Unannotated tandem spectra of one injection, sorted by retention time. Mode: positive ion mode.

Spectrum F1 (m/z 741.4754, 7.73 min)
Ion m/z	Relative intensity
741.4762	999
738.4541	332
738.9564	321
739.4569	173
739.9629	63
281.2480	24
200.9539	22
713.4433	21
672.4138	17
283.2639	14
713.9372	13
737.9658	12
158.9647	11
307.2626	9
133.0844	9
282.2491	8
336.9273	8
177.1125	7

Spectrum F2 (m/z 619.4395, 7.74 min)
Ion m/z	Relative intensity
619.4389	999
540.0062	61
477.9889	26
558.0190	16
597.0269	13
393.9728	13
475.9973	11
596.6883	10
455.9859	8
331.9542	7
413.9784	7
415.9750	7

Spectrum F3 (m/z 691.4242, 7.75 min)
Ion m/z	Relative intensity
691.4241	999
307.2646	17
133.0840	9
308.2665	7
158.9640	6
283.2613	6
89.0592	6
551.3116	5
226.9515	5

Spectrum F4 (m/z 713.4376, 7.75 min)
Ion m/z	Relative intensity
713.4378	999
647.4005	101
647.8986	40
711.4575	36
307.2630	27
648.4031	20
216.9236	17
90.9757	16
133.0875	15
523.3599	15
284.2645	14
519.2559	14
283.2606	13
670.0743	13
710.4340	13
677.4077	13
281.2524	12
158.9613	12
393.2290	12

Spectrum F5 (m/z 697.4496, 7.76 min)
Ion m/z	Relative intensity
697.4504	999
694.4271	487
694.9304	360
669.4103	153
695.4364	144
695.9306	74
669.9118	71
226.9501	44
626.3797	40
670.4108	32
283.2687	30
90.9777	13
158.9642	13
281.2467	13
670.9213	13
655.9205	12
221.1323	12
573.3474	12
282.2506	11
626.0416	11

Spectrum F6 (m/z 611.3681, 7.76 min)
Ion m/z	Relative intensity
609.3979	999
611.3669	805
200.9520	143
567.3410	91
309.2792	74
567.6708	56
307.2646	37
310.2785	36
216.9219	29
128.9530	25
282.2669	25
567.5729	22
568.0143	22
226.9476	21

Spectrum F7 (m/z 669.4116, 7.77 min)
Ion m/z	Relative intensity
669.4118	999
307.2624	20
200.9525	14
133.0868	11
603.3746	7
667.4052	6
89.0596	6

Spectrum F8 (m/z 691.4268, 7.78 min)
Ion m/z	Relative intensity
625.3876	999
625.8876	463
691.4268	424
626.3912	193
216.9254	75
626.8893	65
158.9628	64
226.9537	57
200.9559	55
627.3921	35
689.4161	35
625.3260	31
603.3723	28
603.8698	28
625.4548	25
437.1917	25

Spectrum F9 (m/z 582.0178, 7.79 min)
Ion m/z	Relative intensity
582.0145	999
307.2631	638
580.3478	142
309.2777	119
308.2683	104
133.0853	98
109.1004	89
107.0842	74
177.1115	73
134.0894	58
579.8555	54
95.0829	51
123.1150	51
128.9526	50
579.3521	46
87.0449	41
538.3217	41

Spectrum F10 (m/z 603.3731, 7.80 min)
Ion m/z	Relative intensity
603.3726	999
307.2640	17

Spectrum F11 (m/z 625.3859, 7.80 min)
Ion m/z	Relative intensity
625.3860	999
622.0308	452
623.0330	137
540.0073	56
477.9913	33
558.0188	21
475.9963	17
393.9718	16
541.0151	13
307.2639	13
331.9534	11
455.9916	11

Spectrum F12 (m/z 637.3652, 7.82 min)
Ion m/z	Relative intensity
603.3724	999
603.8741	799
604.3732	233
604.8735	60
581.3585	45
226.9516	42

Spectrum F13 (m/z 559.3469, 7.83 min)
Ion m/z	Relative intensity
559.3467	999
307.2649	17

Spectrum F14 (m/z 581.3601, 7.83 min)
Ion m/z	Relative intensity
581.3598	999
307.2642	15

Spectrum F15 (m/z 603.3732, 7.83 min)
Ion m/z	Relative intensity
603.3727	999
537.3340	200
537.8333	128
538.3356	25
307.2613	25
559.3527	14
200.9539	10
177.1108	10
133.0863	9
128.9518	9
601.3658	8
559.8458	8
308.2690	7
570.8445	6

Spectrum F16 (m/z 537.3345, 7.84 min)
Ion m/z	Relative intensity
537.3329	999
307.2636	23
133.0864	7

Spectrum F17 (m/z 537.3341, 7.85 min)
Ion m/z	Relative intensity
537.3339	999
307.2640	18

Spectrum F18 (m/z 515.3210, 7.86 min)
Ion m/z	Relative intensity
515.3204	999
307.2641	21
308.2677	6
89.0612	6
95.0859	5
109.1019	5

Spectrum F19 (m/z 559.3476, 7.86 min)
Ion m/z	Relative intensity
559.3472	999
493.3059	21
493.8066	11
307.2684	9
158.9662	7
226.9511	6

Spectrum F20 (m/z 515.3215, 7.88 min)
Ion m/z	Relative intensity
515.3212	999
307.2625	16
95.0852	7

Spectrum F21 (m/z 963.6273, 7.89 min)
Ion m/z	Relative intensity
963.6263	999
307.2660	7

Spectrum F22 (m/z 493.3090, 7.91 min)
Ion m/z	Relative intensity
493.3088	999
123.1161	15
133.0869	13
128.9526	11
490.2943	11
307.2674	10

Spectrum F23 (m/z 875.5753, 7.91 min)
Ion m/z	Relative intensity
875.5750	999

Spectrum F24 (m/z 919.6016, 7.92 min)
Ion m/z	Relative intensity
919.6008	999

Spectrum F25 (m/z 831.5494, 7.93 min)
Ion m/z	Relative intensity
831.5494	999

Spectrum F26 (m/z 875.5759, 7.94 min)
Ion m/z	Relative intensity
875.5752	999

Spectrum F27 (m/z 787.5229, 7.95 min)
Ion m/z	Relative intensity
787.5227	999

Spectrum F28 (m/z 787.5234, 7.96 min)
Ion m/z	Relative intensity
787.5231	999

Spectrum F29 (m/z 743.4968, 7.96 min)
Ion m/z	Relative intensity
743.4969	999

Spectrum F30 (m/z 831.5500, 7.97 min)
Ion m/z	Relative intensity
831.5501	999
226.9538	8
829.5297	6

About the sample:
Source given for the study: Marine Sediment
Acquired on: impact
Study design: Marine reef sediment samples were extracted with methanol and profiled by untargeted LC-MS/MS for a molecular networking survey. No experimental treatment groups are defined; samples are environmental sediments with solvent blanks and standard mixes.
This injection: material: marine reef sediment; method: C18 RP-UHPLC, positive mode, Bruker maXis Impact; extract: 50% methanol
Study: SEED Sediment Samples Dec 2018
Keywords: Marine Sediment, Reef, Soil
